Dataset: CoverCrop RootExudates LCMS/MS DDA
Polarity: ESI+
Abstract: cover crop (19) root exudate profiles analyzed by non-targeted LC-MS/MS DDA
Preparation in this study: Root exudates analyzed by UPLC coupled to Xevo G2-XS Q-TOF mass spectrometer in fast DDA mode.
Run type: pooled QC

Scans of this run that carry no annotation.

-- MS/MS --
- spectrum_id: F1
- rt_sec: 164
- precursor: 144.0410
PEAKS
115.056 = 100
118.065 = 97
91.056 = 91
117.059 = 60
127.055 = 52
128.048 = 52
128.058 = 35
98.061 = 28
103.054 = 25
68.052 = 25

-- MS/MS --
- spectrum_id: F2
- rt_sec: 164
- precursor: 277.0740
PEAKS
277.072 = 100
259.059 = 71
150.056 = 52
150.065 = 26
95.026 = 26
259.071 = 22
120.087 = 21
149.006 = 20
160.118 = 19
196.057 = 19

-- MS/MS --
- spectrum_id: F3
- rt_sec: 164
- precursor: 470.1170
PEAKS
295.097 = 100
296.098 = 12
295.076 = 11
145.092 = 10
199.069 = 8
205.091 = 7
102.056 = 6
323.079 = 6
323.101 = 6
182.081 = 6

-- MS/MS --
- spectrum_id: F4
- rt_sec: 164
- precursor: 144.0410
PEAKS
91.054 = 100
115.055 = 71
117.060 = 67
128.051 = 66
118.066 = 55
142.070 = 32
98.062 = 31
115.061 = 24
102.047 = 20
68.051 = 20

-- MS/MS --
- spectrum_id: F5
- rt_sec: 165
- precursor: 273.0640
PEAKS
195.114 = 100
213.127 = 33
135.082 = 29
124.112 = 19
109.104 = 18
107.092 = 17
97.040 = 16
152.105 = 15
134.096 = 15
196.090 = 14

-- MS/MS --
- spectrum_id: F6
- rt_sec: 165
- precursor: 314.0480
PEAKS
252.084 = 100
278.059 = 71
252.071 = 33
209.087 = 25
112.113 = 21
250.055 = 19
225.065 = 14
224.088 = 14
128.071 = 13
197.075 = 11

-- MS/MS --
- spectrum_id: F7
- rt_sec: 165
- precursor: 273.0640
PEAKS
195.121 = 100
195.111 = 60
213.122 = 36
107.048 = 31
170.061 = 30
215.057 = 29
132.086 = 29
185.083 = 27
104.109 = 27
134.095 = 26

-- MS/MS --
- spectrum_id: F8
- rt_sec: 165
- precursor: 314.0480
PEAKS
252.079 = 100
278.051 = 63
112.113 = 55
162.090 = 23
297.201 = 23
157.099 = 22
152.108 = 20
168.084 = 18
203.095 = 18
225.066 = 17

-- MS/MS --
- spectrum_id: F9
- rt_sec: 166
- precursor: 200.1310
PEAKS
154.065 = 100
155.059 = 49
155.075 = 21
127.052 = 18
130.038 = 17
142.058 = 16
129.068 = 15
157.076 = 14
96.961 = 14
108.080 = 14

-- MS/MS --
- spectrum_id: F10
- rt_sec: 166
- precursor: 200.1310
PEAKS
154.065 = 100
155.064 = 87
128.049 = 33
171.060 = 26
130.071 = 25
70.036 = 24
131.057 = 21
183.043 = 21
173.107 = 17
144.080 = 16

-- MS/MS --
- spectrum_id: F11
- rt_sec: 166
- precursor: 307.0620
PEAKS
174.056 = 100
146.063 = 24
147.045 = 17
175.088 = 11
158.061 = 10
158.084 = 8
261.083 = 7
159.050 = 5
129.031 = 5
158.056 = 5

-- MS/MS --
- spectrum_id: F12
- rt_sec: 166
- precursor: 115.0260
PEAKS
89.038 = 100
89.043 = 93
74.016 = 17
87.021 = 13
90.047 = 10
63.023 = 8
61.008 = 7
73.010 = 6
52.923 = 6
64.024 = 5
